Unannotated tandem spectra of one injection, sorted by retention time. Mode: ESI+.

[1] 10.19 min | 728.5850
productMz: [685.430, 686.440, 687.453, 645.495, 728.588, 177.113, 688.456, 133.085, 726.379, 213.235, 542.907, 173.167, 665.677, 117.087]
ab: [999, 576, 139, 104, 73, 68, 68, 58, 50, 48, 46, 46, 45, 44]

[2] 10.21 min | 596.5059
productMz: [310.311, 309.329, 177.109, 327.341, 311.315, 579.488, 133.086, 593.595, 184.891, 519.264, 186.995, 594.599, 580.488, 299.301]
ab: [999, 362, 286, 283, 277, 196, 185, 175, 157, 156, 136, 114, 113, 108]

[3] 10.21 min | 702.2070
productMz: [355.072, 371.101, 359.031, 356.073, 223.067, 299.063, 281.054, 267.001, 429.090, 357.070, 341.020, 297.085, 285.013, 343.019]
ab: [999, 389, 360, 355, 347, 310, 275, 235, 215, 208, 206, 193, 157, 126]

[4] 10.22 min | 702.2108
productMz: [355.072, 299.064, 223.066, 341.020, 356.072, 359.030, 281.054, 429.090, 357.070, 285.012, 371.103, 225.044, 267.001, 149.046]
ab: [999, 477, 431, 362, 336, 293, 278, 276, 272, 270, 251, 224, 211, 152]

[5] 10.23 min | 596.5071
productMz: [310.311, 327.338, 133.086, 311.309, 309.327, 177.115, 328.346, 355.372, 211.994, 327.209, 268.999, 312.316, 579.481, 580.505]
ab: [999, 417, 311, 307, 201, 179, 154, 125, 122, 118, 98, 98, 93, 90]

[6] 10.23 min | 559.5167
productMz: [559.520, 557.443, 129.983, 371.156, 496.663, 506.814, 517.361, 329.360, 291.888, 372.985, 481.186, 531.936, 192.096, 304.284]
ab: [999, 844, 76, 74, 57, 55, 52, 45, 44, 44, 43, 43, 42, 42]

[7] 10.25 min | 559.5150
productMz: [559.518, 557.438, 337.972, 393.219, 533.295, 556.446, 129.986, 307.306, 477.152, 133.085, 251.133, 263.232, 236.211, 281.972]
ab: [999, 860, 62, 62, 61, 59, 58, 57, 56, 55, 55, 53, 52, 52]

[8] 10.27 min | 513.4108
productMz: [513.414, 187.001, 104.990, 184.893, 75.050, 182.901, 324.868, 163.003, 306.878, 241.147, 266.894, 346.988, 181.163, 201.200]
ab: [999, 136, 122, 106, 91, 89, 86, 85, 85, 83, 83, 80, 79, 79]

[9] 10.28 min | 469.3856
productMz: [469.389, 182.157, 255.237, 352.913, 386.192, 417.351, 348.779, 104.992, 467.390, 222.198, 164.923, 219.064, 250.012, 287.346]
ab: [999, 152, 122, 113, 110, 110, 106, 92, 92, 87, 85, 85, 85, 83]

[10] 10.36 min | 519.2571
productMz: [519.265, 363.172, 184.893, 357.151, 517.370, 104.994, 186.998, 393.949, 437.794, 457.321, 446.184, 517.395, 371.152, 381.032]
ab: [999, 194, 171, 147, 144, 131, 126, 124, 122, 115, 110, 106, 104, 104]

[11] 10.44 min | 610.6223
productMz: [282.283, 310.314, 299.313, 565.570, 327.338, 311.316, 309.330, 281.298, 283.281, 300.311, 566.573, 268.007, 328.345, 356.065]
ab: [999, 994, 502, 298, 285, 255, 249, 224, 210, 106, 106, 94, 71, 67]

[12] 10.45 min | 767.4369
productMz: [685.437, 686.436, 102.126, 687.443, 688.451, 685.568, 446.303, 199.138, 239.154, 690.498, 301.282, 391.358, 689.463, 223.803]
ab: [999, 533, 273, 219, 183, 106, 102, 98, 96, 94, 92, 87, 87, 85]

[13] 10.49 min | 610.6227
productMz: [282.285, 310.315, 327.340, 565.571, 299.308, 281.299, 311.315, 283.285, 566.568, 309.331, 328.347, 300.311, 567.571, 355.073]
ab: [999, 663, 636, 403, 382, 276, 239, 228, 220, 202, 170, 145, 121, 106]

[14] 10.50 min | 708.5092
productMz: [495.270, 551.333, 607.395, 663.458, 664.462, 552.336, 608.398, 496.274, 439.206, 665.464, 609.402, 553.340, 440.211, 497.277]
ab: [999, 951, 873, 807, 469, 416, 350, 344, 208, 111, 95, 84, 60, 54]

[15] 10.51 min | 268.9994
productMz: [104.993, 186.996, 184.976, 139.124, 75.879, 184.887, 185.908, 215.142, 189.050]
ab: [999, 226, 101, 90, 88, 77, 72, 72, 64]

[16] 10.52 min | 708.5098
productMz: [551.335, 495.272, 607.396, 663.461, 664.465, 608.401, 552.337, 496.275, 439.208, 665.468, 609.404, 553.341, 440.211, 497.282]
ab: [999, 842, 817, 781, 414, 408, 354, 315, 238, 96, 87, 78, 63, 54]

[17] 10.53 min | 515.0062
productMz: [186.999, 104.993, 269.003, 184.892, 266.895, 513.416, 270.003, 348.900, 105.994, 188.002, 291.888, 269.047, 271.982, 189.149]
ab: [999, 563, 414, 176, 152, 80, 77, 75, 70, 63, 53, 52, 45, 43]

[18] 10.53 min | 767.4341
productMz: [685.442, 686.447, 102.130, 687.444, 688.448, 103.131, 293.995, 70.034]
ab: [999, 522, 365, 190, 73, 60, 47, 40]

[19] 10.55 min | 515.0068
productMz: [186.999, 269.004, 104.993, 184.892, 266.895, 187.998]
ab: [999, 545, 404, 126, 73, 72]

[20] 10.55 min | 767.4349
productMz: [685.442, 686.445, 102.129, 687.449, 269.002]
ab: [999, 644, 146, 98, 70]

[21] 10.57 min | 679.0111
productMz: [269.003, 495.272, 607.397, 551.333, 663.460, 186.999, 552.334, 496.275, 608.400, 664.466, 439.209, 433.009, 609.408, 266.899]
ab: [999, 618, 592, 577, 458, 446, 337, 234, 225, 213, 186, 127, 88, 79]

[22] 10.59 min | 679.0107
productMz: [269.002, 186.998, 495.270, 551.334, 607.393, 663.458, 552.337, 433.008, 608.396, 104.993, 270.007, 496.276, 439.205, 664.458]
ab: [999, 605, 337, 313, 312, 224, 145, 129, 107, 93, 91, 85, 74, 73]

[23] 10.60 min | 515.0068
productMz: [186.998, 269.002, 104.993, 188.002, 184.891]
ab: [999, 502, 346, 46, 43]

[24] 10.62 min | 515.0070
productMz: [186.998, 104.992, 269.001, 188.002, 270.005]
ab: [999, 456, 405, 78, 49]

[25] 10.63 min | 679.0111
productMz: [269.002, 186.998, 495.268, 551.330, 607.395, 663.454, 104.992, 270.005, 433.006, 664.451, 496.273, 351.003, 608.397, 552.332]
ab: [999, 610, 157, 128, 113, 95, 92, 85, 81, 67, 61, 58, 51, 45]

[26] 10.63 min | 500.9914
productMz: [186.997, 104.992, 269.000, 172.982, 187.999, 254.986, 270.011, 255.036]
ab: [999, 475, 287, 218, 186, 156, 50, 44]

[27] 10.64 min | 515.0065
productMz: [186.997, 104.992, 269.001, 188.000, 270.003]
ab: [999, 524, 516, 60, 46]

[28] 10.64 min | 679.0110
productMz: [269.001, 186.997, 495.264, 104.992, 551.331, 607.390, 270.004, 433.008, 351.004, 663.453, 664.454]
ab: [999, 501, 123, 123, 103, 89, 80, 79, 64, 49, 48]

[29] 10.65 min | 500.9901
productMz: [186.997, 104.992, 254.987, 269.000, 172.981, 188.002, 255.988, 105.993]
ab: [999, 403, 252, 233, 152, 70, 64, 55]

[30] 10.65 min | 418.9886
productMz: [104.992, 186.998, 269.002, 172.979, 254.985, 184.888, 106.996, 337.099, 105.999, 53.005, 90.980, 184.977, 257.070, 74.886]
ab: [999, 750, 256, 165, 127, 81, 80, 62, 57, 55, 55, 54, 51, 49]

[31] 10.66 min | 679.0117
productMz: [269.001, 186.997, 495.266, 551.328, 607.391, 104.992, 663.454, 496.274, 552.334, 433.006, 351.004, 608.392, 664.458, 270.005]
ab: [999, 862, 248, 220, 210, 148, 138, 111, 99, 98, 85, 72, 69, 66]

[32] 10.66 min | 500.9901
productMz: [186.997, 104.993, 269.002, 254.986, 172.979, 188.006, 270.003, 326.956, 151.086, 94.987, 184.886, 228.981, 106.003, 334.963]
ab: [999, 587, 343, 179, 120, 100, 71, 48, 46, 45, 44, 44, 43, 43]

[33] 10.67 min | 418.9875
productMz: [104.992, 186.998, 172.983, 254.984, 188.008, 185.884, 269.003, 143.899, 167.129, 173.981, 153.176, 270.002, 222.913, 97.080]
ab: [999, 876, 271, 224, 147, 139, 107, 95, 95, 93, 91, 88, 86, 81]

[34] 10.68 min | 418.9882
productMz: [104.992, 186.998, 172.981, 254.980, 268.996, 187.998, 353.698, 54.895, 184.902, 158.012, 279.058, 173.985, 99.898, 105.031]
ab: [999, 902, 404, 359, 336, 149, 122, 115, 99, 97, 88, 83, 81, 81]

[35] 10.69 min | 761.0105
productMz: [269.001, 186.997, 433.007, 104.992, 269.999, 351.000, 515.014, 434.021, 280.964, 364.949, 254.980, 271.004, 430.884, 418.996]
ab: [999, 524, 256, 186, 177, 130, 102, 70, 65, 62, 60, 56, 48, 44]

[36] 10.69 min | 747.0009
productMz: [269.000, 186.996, 254.985, 104.991, 344.984, 350.997, 433.012, 420.974, 516.006, 494.981, 418.995, 270.008, 172.981, 592.880]
ab: [999, 394, 255, 221, 149, 144, 144, 128, 113, 111, 109, 107, 96, 80]

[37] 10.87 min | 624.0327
productMz: [622.029, 540.006, 477.990]
ab: [999, 123, 45]

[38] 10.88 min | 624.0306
productMz: [622.029, 540.004, 477.988, 558.011]
ab: [999, 146, 48, 42]

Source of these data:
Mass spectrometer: impact
Study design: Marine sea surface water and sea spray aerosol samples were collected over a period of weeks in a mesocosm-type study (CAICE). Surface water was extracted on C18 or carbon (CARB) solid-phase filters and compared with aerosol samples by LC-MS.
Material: sea surface water
Method: injection 20 uL
Extract: carbon solid-phase filter
Project: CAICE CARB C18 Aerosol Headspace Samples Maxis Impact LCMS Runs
